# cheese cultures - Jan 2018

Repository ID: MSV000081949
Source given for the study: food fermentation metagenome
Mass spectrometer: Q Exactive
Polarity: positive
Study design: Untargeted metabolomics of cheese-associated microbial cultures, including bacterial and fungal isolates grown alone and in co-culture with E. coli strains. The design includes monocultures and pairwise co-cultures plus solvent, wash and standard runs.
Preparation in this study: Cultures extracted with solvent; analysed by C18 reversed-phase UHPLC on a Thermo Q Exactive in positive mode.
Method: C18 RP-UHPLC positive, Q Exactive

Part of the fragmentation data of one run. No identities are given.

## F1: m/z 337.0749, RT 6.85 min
{"peak_mz": [78.928,80.948,84.960,204.934,214.917,232.928,248.191,250.938,299.062,310.663,337.073],
 "height": [2,3,2,3,8,25,2,12,3,2,100]}

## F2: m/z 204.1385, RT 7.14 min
{"peak_mz": [72.937,84.960,90.948,112.966,113.964,119.011,121.957,122.071,130.978,131.974,139.982,149.023,154.990,163.050,163.098,188.106,189.115,204.138],
 "height": [3,1,1,1,61,1,4,1,1,30,2,1,9,1,3,1,3,100]}

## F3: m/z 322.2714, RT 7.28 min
{"peak_mz": [68.987,84.960,91.054,135.027,198.128,257.871,261.184,322.271],
 "height": [6,6,82,6,34,7,8,100]}

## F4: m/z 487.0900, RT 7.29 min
{"peak_mz": [50.981,68.095,90.977,105.884,124.945,243.077,419.180,468.777,487.092],
 "height": [4,5,6,5,5,7,11,7,100]}

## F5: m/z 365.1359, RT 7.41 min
{"peak_mz": [67.071,163.917,188.919,206.929,224.939,241.050,268.904,318.924,365.136],
 "height": [2,2,3,15,12,2,2,4,100]}

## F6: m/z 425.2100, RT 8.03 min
{"peak_mz": [54.035,90.977,231.907,281.137,365.193,425.214],
 "height": [3,5,4,14,28,100]}

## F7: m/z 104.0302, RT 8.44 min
{"peak_mz": [58.033,58.066,59.061,60.081,60.958,61.040,62.930,93.126,95.039],
 "height": [3,100,4,4,4,3,3,3,2]}

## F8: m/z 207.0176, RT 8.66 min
{"peak_mz": [84.946,84.960,115.964,116.973,133.975,138.980,142.975,143.997,156.991,165.114,165.991,184.001,207.017],
 "height": [1,4,100,4,34,2,1,2,10,2,8,12,2]}

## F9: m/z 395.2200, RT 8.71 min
{"peak_mz": [113.964,115.964,116.972,116.984,143.000,158.995,167.037,173.011,174.990,177.005,181.052,185.011,187.026,189.006,191.021,199.027,203.021,209.083,217.037,235.897,313.166,331.178,331.832,331.879,349.189,354.194,367.199,372.203],
 "height": [11,26,29,8,11,27,9,59,68,34,11,14,10,66,12,11,26,14,13,8,37,100,10,23,56,9,24,10]}

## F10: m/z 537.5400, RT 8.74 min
{"peak_mz": [95.133,281.295,282.278,283.282,299.305],
 "height": [3,25,100,14,20]}

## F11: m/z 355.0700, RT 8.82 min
{"peak_mz": [59.049,73.047,91.057,92.056,93.037,103.075,113.963,114.073,115.964,218.868,258.863,268.978,269.978,276.874,285.009,286.009,303.021,308.899,309.900,331.915,355.070],
 "height": [1,37,100,1,1,10,6,9,1,6,2,10,1,2,48,6,7,12,1,4,43]}

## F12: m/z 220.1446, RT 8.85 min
{"peak_mz": [58.056,72.937,81.953,90.948,113.964,115.943,124.087,131.974,133.954,137.107,137.923,138.959,155.933,155.975,156.969,161.082,161.107,173.944,174.980,178.096,178.949,179.129,179.986,220.145],
 "height": [2,4,2,3,15,4,3,4,3,4,30,26,63,9,100,3,3,10,5,3,4,3,17,16]}

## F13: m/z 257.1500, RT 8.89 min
{"peak_mz": [50.017,115.963,140.068,218.087,233.900,248.833],
 "height": [3,4,100,4,24,4]}

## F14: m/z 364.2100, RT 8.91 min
{"peak_mz": [71.086,209.059,251.081,252.089,253.097,265.097,266.100,350.198,364.214],
 "height": [1,1,9,7,9,100,10,3,20]}

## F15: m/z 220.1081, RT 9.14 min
{"peak_mz": [72.937,90.947,110.071,113.964,114.907,115.943,125.082,131.974,137.107,137.923,138.959,155.933,155.975,156.969,161.083,161.107,162.103,173.945,174.980,177.113,178.097,178.110,178.134,178.949,179.093,179.985,203.093,220.106],
 "height": [3,6,2,16,2,2,2,9,5,21,31,39,9,100,2,3,2,5,7,2,6,3,3,6,3,16,2,3]}

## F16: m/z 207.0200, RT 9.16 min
{"peak_mz": [74.937,84.946,115.964,116.973,133.975,138.980,142.975,156.991,165.113,165.991,184.001,207.017],
 "height": [1,1,100,4,33,2,1,11,2,8,12,2]}

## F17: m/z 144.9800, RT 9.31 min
{"peak_mz": [62.929,103.955,120.965,121.966,144.982],
 "height": [17,12,3,100,12]}

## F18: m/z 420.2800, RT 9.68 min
{"peak_mz": [52.998,71.086,85.101,146.103,149.023,251.081,261.078,321.159,322.163,350.197,363.209,420.276],
 "height": [2,3,3,2,10,12,3,100,12,3,3,29]}

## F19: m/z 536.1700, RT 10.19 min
{"peak_mz": [73.047,91.057,114.073,149.045,167.055,168.055,190.071,221.084,223.064,225.043,239.095,240.096,281.051,282.050,283.030,299.061,300.062,322.078,344.976,345.978,359.028,360.029,415.036,416.037,503.107],
 "height": [11,24,2,19,46,3,2,3,6,5,10,1,12,2,6,100,14,1,11,2,7,1,8,1,2]}

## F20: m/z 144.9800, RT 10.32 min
{"peak_mz": [62.929,80.939,103.956,120.965,121.966,122.970,144.982],
 "height": [17,1,12,1,100,1,13]}

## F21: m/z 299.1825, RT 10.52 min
{"peak_mz": [64.085,90.977,94.130,105.879,162.998,253.177,299.183],
 "height": [2,12,2,2,10,12,100]}

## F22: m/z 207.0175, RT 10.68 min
{"peak_mz": [58.066,71.982,74.938,83.061,84.946,115.964,116.053,116.973,124.087,133.975,138.980,142.975,148.087,156.991,165.113,165.991,166.097,184.001,207.018],
 "height": [1,1,1,1,1,100,1,4,2,34,1,1,2,10,6,8,2,14,3]}

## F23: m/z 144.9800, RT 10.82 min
{"peak_mz": [62.929,103.955,120.965,121.966,122.971,144.982],
 "height": [17,12,1,100,2,13]}

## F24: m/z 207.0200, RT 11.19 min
{"peak_mz": [74.938,83.061,84.946,115.964,116.972,124.087,133.975,138.980,142.975,148.087,156.991,165.113,165.991,166.097,184.001,190.097,207.017],
 "height": [1,1,1,100,4,1,33,1,1,2,11,4,6,2,12,1,2]}

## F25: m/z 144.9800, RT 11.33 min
{"peak_mz": [62.929,80.939,103.955,121.966,122.970,144.982],
 "height": [17,1,11,100,1,12]}

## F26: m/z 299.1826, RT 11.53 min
{"peak_mz": [90.977,116.889,162.998,253.177,299.182],
 "height": [2,2,8,10,100]}

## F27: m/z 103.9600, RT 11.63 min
{"peak_mz": [59.061,62.929,75.100],
 "height": [45,33,100]}

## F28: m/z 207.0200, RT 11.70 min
{"peak_mz": [84.946,115.964,116.973,124.087,125.972,133.975,138.980,142.975,148.087,156.991,165.113,165.991,166.097,184.001,207.017],
 "height": [1,100,4,1,1,32,1,2,1,10,3,7,1,11,3]}

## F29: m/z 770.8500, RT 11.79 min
{"peak_mz": [90.977,158.964,226.952,294.938,362.927,430.915],
 "height": [50,62,100,4,14,4]}

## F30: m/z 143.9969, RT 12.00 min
{"peak_mz": [56.965,60.958,61.008,62.929,70.013,79.018,80.016,81.014,84.960,88.023,91.028,97.008,102.034,102.970,103.956,120.024,121.966,122.019],
 "height": [12,2,2,2,27,100,2,3,8,31,2,1,2,1,2,3,13,14]}

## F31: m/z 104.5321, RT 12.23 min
{"peak_mz": [51.931,53.039,56.965,58.066,60.958,62.929,72.009,78.997,81.014,84.960,87.108,90.020,97.008,99.003],
 "height": [3,5,4,92,100,16,8,8,40,4,4,27,53,4]}

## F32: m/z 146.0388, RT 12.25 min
{"peak_mz": [55.935,64.928,70.958,71.930,72.937,78.997,87.945,88.952,88.968,89.940,90.948,97.008,105.955,107.950,112.956,113.964,120.024,122.019,123.964,124.015,124.968,125.961,128.951,129.953,130.008,130.966,131.974,142.025],
 "height": [4,4,1,15,11,4,1,7,5,63,3,20,5,73,1,3,9,1,27,18,1,87,16,1,8,100,1,2]}

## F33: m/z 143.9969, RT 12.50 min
{"peak_mz": [56.965,60.987,62.929,70.013,71.952,78.997,79.018,84.960,88.023,97.008,102.013,102.970,104.009,116.972,120.024,120.981,121.027,121.966,122.019,125.986,126.955,143.997],
 "height": [4,2,1,2,1,3,17,100,9,14,3,20,2,1,48,6,2,6,68,2,2,2]}
